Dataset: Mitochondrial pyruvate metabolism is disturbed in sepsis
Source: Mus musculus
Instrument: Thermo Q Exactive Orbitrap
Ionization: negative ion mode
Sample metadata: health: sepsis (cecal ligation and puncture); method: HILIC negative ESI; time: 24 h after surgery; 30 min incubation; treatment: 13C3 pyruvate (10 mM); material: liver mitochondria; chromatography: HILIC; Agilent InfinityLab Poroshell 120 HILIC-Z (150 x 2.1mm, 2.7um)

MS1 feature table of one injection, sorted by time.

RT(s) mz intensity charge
2110 374.990 6.9e5 -
2112 220.995 6.5e5 -
2114 235.998 1.6e6 1
2114 189.979 1.2e6 -
2117 263.993 4.4e6 -
2117 221.983 2.9e6 1
2117 202.987 2.1e6 -
2117 231.978 8.8e5 -
2118 115.921 1.1e7 -
2118 291.987 9.4e5 -
2119 207.967 1.6e6 1
2119 392.963 8.2e5 -
2120 232.975 1.2e7 1
2120 314.977 1.1e6 1
2122 230.979 7.6e5 -
2123 115.921 1.4e7 -
2123 236.970 1.0e7 -
2123 249.977 3.1e6 -
2123 393.961 1.2e6 1
2123 218.959 5.3e5 -
2123 201.957 5.1e5 -
2130 113.024 2.2e6 -
2136 115.921 1.5e7 -
2136 113.024 2.2e6 -
2137 87.045 6.7e6 -
2138 115.921 1.6e7 -
2140 208.950 1.8e6 1
2146 130.944 6.6e6 -
2146 161.045 5.7e6 -
2146 113.024 2.2e6 -
2159 115.921 1.5e7 -
2159 166.087 2.1e6 -
2159 113.024 2.0e6 -
2162 116.928 6.9e6 -
2166 130.944 6.3e6 1
2166 116.928 6.9e6 -
2166 161.045 5.2e6 -
2166 101.024 2.5e6 -
2169 130.944 5.7e6 -
2175 116.928 7.9e6 -
2179 141.017 1.4e7 -
2180 116.928 7.8e6 -
2182 141.017 1.5e7 -
2182 115.921 1.3e7 -
2184 116.928 7.5e6 -
2187 116.928 7.6e6 -
2188 116.929 7.2e6 -
2197 130.944 5.7e6 -
2199 141.017 1.5e7 -
2199 130.944 5.9e6 -
2200 116.928 9.4e6 -
2203 116.928 9.1e6 -
2204 141.017 1.4e7 -
2209 141.017 1.5e7 -
2209 116.928 9.4e6 -
2209 130.944 5.7e6 1
